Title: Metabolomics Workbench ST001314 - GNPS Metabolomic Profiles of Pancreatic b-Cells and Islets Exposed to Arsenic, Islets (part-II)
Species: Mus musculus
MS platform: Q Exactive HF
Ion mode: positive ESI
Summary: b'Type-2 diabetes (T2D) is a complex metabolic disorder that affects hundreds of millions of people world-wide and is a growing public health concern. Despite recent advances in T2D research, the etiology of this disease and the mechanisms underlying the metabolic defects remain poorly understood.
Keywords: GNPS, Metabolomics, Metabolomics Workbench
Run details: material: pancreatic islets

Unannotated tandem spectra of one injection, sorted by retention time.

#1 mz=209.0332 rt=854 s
84.960;999
100.958;47
102.970;141
144.985;74
162.995;241
177.007;57

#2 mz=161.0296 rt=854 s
96.937;109
97.004;51
113.019;131
114.949;54
115.015;999
119.017;52
127.035;419
129.030;963
132.959;76
133.025;135
146.974;82
147.015;63
147.041;100

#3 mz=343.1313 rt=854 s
84.959;21
105.033;29
163.074;39
204.090;14
237.079;15
240.232;131
282.277;24
287.886;16
297.177;18
297.873;34
301.163;12
311.147;66
311.892;13
315.887;74
329.163;13
329.901;27
343.129;999

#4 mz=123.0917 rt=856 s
59.930;37
60.938;68
76.933;24
77.941;46
81.070;29
83.060;17
93.935;73
94.944;53
95.951;28
106.943;405
108.959;209
109.966;35
120.959;39
123.094;999

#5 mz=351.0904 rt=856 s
80.947;15
84.958;21
90.977;40
103.054;15
137.134;13
191.018;18
204.087;84
218.867;62
220.885;32
220.933;14
258.864;22
276.871;27
308.900;16
319.223;25
322.920;46
333.273;17
351.090;999

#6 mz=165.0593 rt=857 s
56.965;54
69.983;54
70.980;92
84.960;999
87.994;63
88.990;61
91.940;104
92.948;52
102.009;89
102.970;135
103.006;50
104.948;408
104.963;61
105.965;52
106.004;62
106.964;419
116.986;78
119.019;90
120.020;511
120.980;83
121.016;241
122.958;68
134.036;73
134.996;74
138.031;106
138.954;58
139.027;51
152.969;102

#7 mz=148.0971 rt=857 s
84.960;999
88.076;42
102.970;157
121.028;82

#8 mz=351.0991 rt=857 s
90.976;558
103.053;192
125.933;176
191.017;214
202.873;207
204.086;913
218.867;701
219.193;269
219.872;169
220.882;440
220.930;225
258.859;271
274.975;247
276.870;281
282.904;243
308.899;184
319.071;267
319.146;253
319.221;260
322.908;999

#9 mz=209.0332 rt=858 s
84.960;999
100.958;45
102.970;140
144.985;72
162.996;239
177.010;58

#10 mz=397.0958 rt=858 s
91.054;999
131.038;81
149.049;65
179.001;42
197.013;58
235.064;122
253.074;421
271.084;112
279.053;315
293.068;50
297.064;638
311.079;71
397.094;280

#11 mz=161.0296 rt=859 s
96.938;113
97.004;50
113.019;133
114.949;65
115.014;999
119.016;42
127.034;433
129.030;999
132.958;66
133.025;128
146.973;84
147.015;80
147.041;104

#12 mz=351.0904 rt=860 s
90.977;55
191.017;20
202.872;14
204.088;89
218.869;59
220.883;26
234.897;12
258.863;24
272.984;15
274.981;14
276.872;21
282.905;18
308.899;19
319.076;22
319.225;29
322.912;62
336.946;17
351.091;999

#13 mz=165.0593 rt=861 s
69.983;50
70.980;101
84.960;999
87.993;64
88.990;53
91.940;105
92.948;55
102.009;101
102.970;138
103.006;51
104.948;426
104.963;55
105.965;58
106.004;58
106.964;449
116.986;82
119.019;89
120.020;506
120.943;47
120.980;83
121.016;252
122.958;73
134.036;73
134.996;75
138.031;113
138.954;61
139.027;53
152.969;104

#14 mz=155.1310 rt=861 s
60.081;270
95.008;64
99.003;112
106.943;296
108.959;302
113.019;999
120.959;48
122.975;77
123.003;102
124.954;48
127.034;127
141.013;569

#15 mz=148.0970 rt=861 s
84.960;999
88.076;47
102.970;148
121.028;125

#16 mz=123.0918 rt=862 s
59.930;42
60.938;52
77.941;50
81.070;27
83.060;15
90.949;22
93.936;78
94.944;49
95.951;25
106.943;377
108.959;219
109.966;34
113.019;16
118.944;20
120.959;33
123.094;999

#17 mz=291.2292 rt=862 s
81.069;61
84.960;227
135.118;55
157.098;81
212.947;84
218.868;50
234.961;82
235.023;56
244.919;67
245.068;103
245.159;147
248.947;68
249.186;527
259.105;44
262.929;60
263.084;114
263.168;82
276.944;85
277.918;64
291.226;999

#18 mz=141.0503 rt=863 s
95.009;77
96.962;53
99.003;41
113.019;730
127.034;999

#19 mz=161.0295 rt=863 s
96.937;90
97.004;46
113.019;144
114.948;57
115.014;999
119.016;47
127.034;419
129.030;955
132.959;68
133.025;145
146.973;80
147.015;71
147.040;118

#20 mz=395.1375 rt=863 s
84.959;46
131.038;99
149.048;82
179.001;62
197.012;87
235.064;258
253.074;603
261.046;57
267.090;45
271.085;155
279.053;502
293.069;64
297.064;999
298.066;41
311.079;123
363.109;825
364.112;46
381.118;281
395.137;49

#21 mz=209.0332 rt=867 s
84.960;999
100.958;49
102.970;148
120.980;42
144.984;69
162.995;243
177.010;63

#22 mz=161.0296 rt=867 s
96.938;92
113.019;141
114.949;53
115.015;999
119.017;46
127.035;406
129.030;931
132.959;60
133.025;145
146.974;75
147.015;73
147.041;99

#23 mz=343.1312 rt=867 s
84.960;13
142.938;55
161.106;6
237.077;8
240.232;62
285.870;7
297.876;16
311.123;145
311.192;9
315.884;33
329.179;22
329.901;13
343.130;999

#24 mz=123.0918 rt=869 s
59.930;50
60.938;63
67.054;16
76.933;22
77.941;39
81.070;34
93.936;75
94.943;45
95.951;24
106.943;388
108.959;231
109.967;39
120.959;34
123.094;999

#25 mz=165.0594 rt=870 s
56.965;49
69.983;58
70.980;104
84.960;999
87.994;67
88.991;66
91.940;116
92.948;53
102.009;119
102.970;127
103.005;53
104.948;457
105.965;55
106.004;60
106.964;484
116.986;83
119.019;97
120.020;579
120.943;52
120.981;76
121.016;270
122.958;67
134.036;72
134.997;65
138.031;108
138.954;62
139.028;58
152.969;108

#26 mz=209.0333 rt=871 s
84.960;999
100.958;48
102.970;145
144.985;66
162.995;231
177.008;64

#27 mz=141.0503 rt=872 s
95.008;84
96.962;59
99.003;47
113.019;732
127.034;999

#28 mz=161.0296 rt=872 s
96.937;95
97.004;52
113.019;130
114.949;52
115.014;999
119.017;49
127.034;425
129.030;961
132.958;43
133.025;121
146.973;76
147.015;69
147.041;89

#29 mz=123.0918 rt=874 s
59.931;46
60.938;61
76.933;28
77.941;41
81.070;33
83.061;19
93.935;64
94.944;55
106.943;415
108.959;218
109.966;32
118.943;19
120.959;41
123.094;999

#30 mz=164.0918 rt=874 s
55.946;52
56.942;69
68.982;174
72.937;130
74.953;128
86.953;76
86.993;111
87.972;162
88.968;291
90.948;110
99.935;782
101.008;420
102.947;44
103.967;52
104.963;580
105.003;47
105.935;80
117.946;606
118.943;100
119.019;999
122.974;72
131.961;247
132.958;224
133.035;78
135.956;110
137.029;112
149.972;131
150.969;134

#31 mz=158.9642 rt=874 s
72.044;245
83.929;53
90.977;999
94.942;42
103.093;83
110.939;103
112.956;201
113.019;389
114.054;167
117.068;50
126.969;48
127.035;817
130.963;49
131.084;57
144.936;58
144.977;53
144.998;44

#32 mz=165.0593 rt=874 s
56.965;63
69.983;60
70.980;110
84.960;999
87.993;71
88.990;75
91.940;116
92.948;59
102.009;124
102.970;143
103.006;63
104.948;485
104.963;63
105.965;59
106.004;73
106.964;487
116.986;73
119.019;102
120.020;619
120.981;95
121.016;300
122.958;88
134.035;93
134.996;68
138.031;135
138.954;63
139.027;70
152.969;116

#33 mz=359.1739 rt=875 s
112.991;47
131.002;62
149.012;42
239.131;158
257.142;999
271.158;100
275.152;846
289.168;106
313.166;265
327.199;45
331.176;71
359.171;285

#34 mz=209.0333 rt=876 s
84.960;999
100.958;43
102.970;151
144.984;67
162.995;246
177.010;65

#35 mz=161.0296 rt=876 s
96.938;94
97.004;56
113.019;130
114.948;50
115.014;999
119.017;41
127.034;405
129.030;967
132.958;47
133.025;122
146.974;74
147.015;64
147.041;85

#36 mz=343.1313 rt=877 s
84.959;14
95.085;12
161.030;77
240.233;47
293.177;86
297.875;15
311.190;209
315.883;30
325.204;22
329.200;171
329.902;10
343.130;999

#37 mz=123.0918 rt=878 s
59.930;49
60.938;62
76.933;17
77.940;44
81.070;45
90.948;21
93.936;65
94.944;55
95.951;27
106.944;404
108.959;241
109.967;37
111.947;19
120.959;50
123.094;999

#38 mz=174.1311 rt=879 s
57.070;15
84.944;34
88.022;19
96.964;18
98.959;306
100.939;20
114.965;32
116.967;29
117.966;27
118.067;76
118.962;17
122.009;15
130.982;26
131.982;40
132.081;112
132.979;26
142.949;49
145.088;21
145.998;27
157.999;22
159.015;38
159.104;28
160.014;361
160.961;95
161.010;192
174.129;999

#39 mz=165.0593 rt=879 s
56.965;63
70.980;110
84.960;999
87.993;79
88.990;66
91.940;138
92.948;59
102.009;98
102.970;138
103.005;52
104.948;500
105.966;51
106.004;80
106.964;485
107.000;51
116.985;67
119.019;104
120.020;615
120.943;48
120.981;101
121.016;307
122.959;84
134.036;91
134.996;68
138.030;140
138.954;66
139.027;69
152.969;109

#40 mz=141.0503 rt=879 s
95.009;69
96.962;54
99.003;44
113.019;705
127.013;51
127.034;999

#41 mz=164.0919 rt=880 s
55.945;54
56.942;69
68.982;183
72.937;124
74.953;129
86.953;79
86.993;114
87.972;167
88.968;293
90.948;111
99.935;822
101.008;462
102.947;47
103.967;71
104.963;552
105.003;41
105.935;76
117.946;646
118.942;105
119.019;999
122.974;68
131.961;277
132.958;182
133.034;74
135.956;130
137.029;107
149.972;140
150.969;122

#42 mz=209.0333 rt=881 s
84.960;999
102.970;141
144.984;65
162.995;234
177.010;54

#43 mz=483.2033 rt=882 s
162.946;127
180.957;285
198.967;258
216.978;59
255.029;50
281.046;230
299.055;131
337.108;999
338.110;68
343.131;67
355.120;262
369.135;74

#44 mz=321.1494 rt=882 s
84.960;46
146.982;135
173.079;66
203.045;43
221.057;58
247.122;94
261.136;35
307.142;34
321.148;999

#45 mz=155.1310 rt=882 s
60.081;420
95.008;74
99.003;89
106.943;385
108.959;375
113.019;999
120.959;54
122.975;97
123.003;112
124.954;59
127.034;116
136.954;45
141.014;585

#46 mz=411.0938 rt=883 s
343.131;223
344.134;14
411.094;999

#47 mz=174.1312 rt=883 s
81.945;17
84.944;33
96.963;17
98.959;308
100.938;15
114.964;33
116.966;22
117.966;31
118.067;58
118.963;15
122.009;15
130.982;22
131.982;40
132.081;102
132.979;21
142.949;57
145.088;19
145.998;28
157.998;21
159.015;40
159.104;27
160.014;351
160.961;89
161.010;178
174.129;999

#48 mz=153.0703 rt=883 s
56.965;107
70.980;185
84.960;76
88.953;999
88.991;67
91.940;60
92.948;43
104.948;913
106.964;994
107.972;47
111.023;78
116.947;80
118.963;125
120.979;235
121.016;43
122.958;95
124.974;48
125.039;327
134.958;97
138.972;84

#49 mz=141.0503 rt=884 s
95.009;75
96.962;70
99.003;43
113.019;677
127.034;999

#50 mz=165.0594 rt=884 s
56.965;66
69.983;56
70.980;125
84.960;999
87.994;74
88.990;74
91.940;135
92.948;63
102.009;121
102.970;142
103.005;69
104.948;542
105.965;57
106.004;78
106.964;539
116.986;84
119.019;111
120.020;650
120.943;55
120.981;99
121.016;352
122.958;90
134.035;97
134.996;75
138.030;134
138.953;78
139.027;75
152.969;128

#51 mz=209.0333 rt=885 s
84.960;999
100.958;50
102.970;149
144.984;74
162.959;42
162.995;240
177.010;62
